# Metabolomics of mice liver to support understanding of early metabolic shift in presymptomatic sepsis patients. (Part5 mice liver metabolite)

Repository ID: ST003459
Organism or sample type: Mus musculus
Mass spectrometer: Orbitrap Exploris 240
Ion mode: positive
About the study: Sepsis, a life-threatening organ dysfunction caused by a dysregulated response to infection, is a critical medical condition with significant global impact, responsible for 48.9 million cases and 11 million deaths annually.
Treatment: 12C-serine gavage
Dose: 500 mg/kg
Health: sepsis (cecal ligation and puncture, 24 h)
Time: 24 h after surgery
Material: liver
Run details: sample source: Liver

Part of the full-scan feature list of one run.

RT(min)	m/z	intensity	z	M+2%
14.10	369.384	6.6e4	-	-
14.10	148.097	6.1e4	-	-
14.10	119.085	5.6e4	-	-
14.11	347.315	1.5e5	-	-
14.11	579.361	7.5e4	-	-
14.11	320.920	6.6e4	-	-
14.11	89.964	6.6e4	-	-
14.11	199.133	6.4e4	-	-
14.12	518.369	1.0e5	-	-
14.12	445.288	9.3e4	-	-
14.13	189.112	8.6e4	-	-
14.13	154.123	5.8e4	-	-
14.14	507.793	7.4e5	-	-
14.14	521.773	6.1e5	-	-
14.14	469.799	3.5e5	-	-
14.14	649.303	3.5e5	1	-
14.14	481.817	2.5e5	-	-
14.14	502.839	2.3e5	-	-
14.14	297.279	1.9e5	-	-
14.14	517.779	1.2e5	-	-
14.14	103.050	1.1e5	-	-
14.14	633.280	8.6e4	-	-
14.14	131.070	8.5e4	-	-
14.14	152.969	8.0e4	-	-
14.14	684.203	7.1e4	-	-
14.14	88.022	7.0e4	-	-
14.15	187.096	6.7e4	-	-
14.15	153.127	6.3e4	-	-
14.15	253.946	5.8e4	-	-
14.16	670.233	2.6e5	-	-
14.16	177.956	6.6e4	-	-
14.18	654.259	5.4e5	1	-
14.18	337.272	1.1e5	-	-
14.18	229.143	8.4e4	-	-
14.18	291.195	7.1e4	-	-
14.18	88.087	5.7e4	-	-
14.18	313.310	5.7e4	-	-
14.19	477.301	1.3e5	-	-
14.19	237.185	7.9e4	-	-
14.19	268.227	7.2e4	-	-
14.19	119.085	6.8e4	-	-
14.19	422.311	5.8e4	-	-
14.20	524.416	8.3e4	-	-
14.20	565.855	7.8e4	-	-
14.20	469.329	7.5e4	-	-
14.20	467.301	6.7e4	-	-
14.21	554.410	9.9e4	-	-
14.21	600.698	6.6e4	-	-
14.22	810.601	8.3e4	-	-
14.23	185.154	6.9e4	-	-
14.23	469.296	6.5e4	-	-
14.24	331.889	6.5e4	-	-
14.24	563.467	6.2e4	-	-
14.24	700.426	6.0e4	-	-
14.24	141.001	5.9e4	-	-
14.25	326.147	6.8e4	-	-
14.25	440.869	6.6e4	-	-
14.25	197.117	6.5e4	-	-
14.25	297.242	6.1e4	-	-
14.25	158.118	5.7e4	-	-
14.26	288.290	7.2e4	-	-
14.26	608.386	6.3e4	-	-
14.26	804.489	6.0e4	-	-
14.27	187.133	7.3e4	-	-
14.28	136.990	7.9e4	-	-
14.28	150.112	7.6e4	-	-
14.28	70.073	6.8e4	-	-
14.28	518.812	6.5e4	-	-
14.30	313.177	6.3e4	-	-
14.31	671.236	8.6e4	-	-
14.31	88.022	7.0e4	-	-
14.31	206.988	6.6e4	-	-
14.32	573.358	7.3e4	-	-
14.32	591.496	7.2e4	-	-
14.32	127.112	6.2e4	-	-
14.32	163.112	5.6e4	-	-
14.33	426.342	6.8e4	-	-
14.33	196.126	6.2e4	-	-
14.33	143.107	5.9e4	-	-
14.34	691.351	7.8e4	-	-
14.34	237.221	5.6e4	-	-
14.35	457.329	8.2e4	-	-
14.35	495.224	7.3e4	-	-
14.35	230.890	7.0e4	-	-
14.35	125.032	6.8e4	-	-
14.35	97.101	6.3e4	-	-
14.36	420.319	1.0e5	-	-
14.36	397.271	7.3e4	-	-
14.36	215.164	6.2e4	-	-
14.37	521.831	2.2e5	-	-
14.37	181.987	2.0e5	-	-
14.37	439.379	1.3e5	-	-
14.37	229.143	1.2e5	-	-
14.37	183.174	1.1e5	-	-
14.37	633.281	1.0e5	-	-
14.37	440.268	9.3e4	-	-
14.37	760.463	9.3e4	-	-
14.37	448.350	9.2e4	-	-
14.37	496.421	8.7e4	-	-
14.37	85.101	8.5e4	-	-
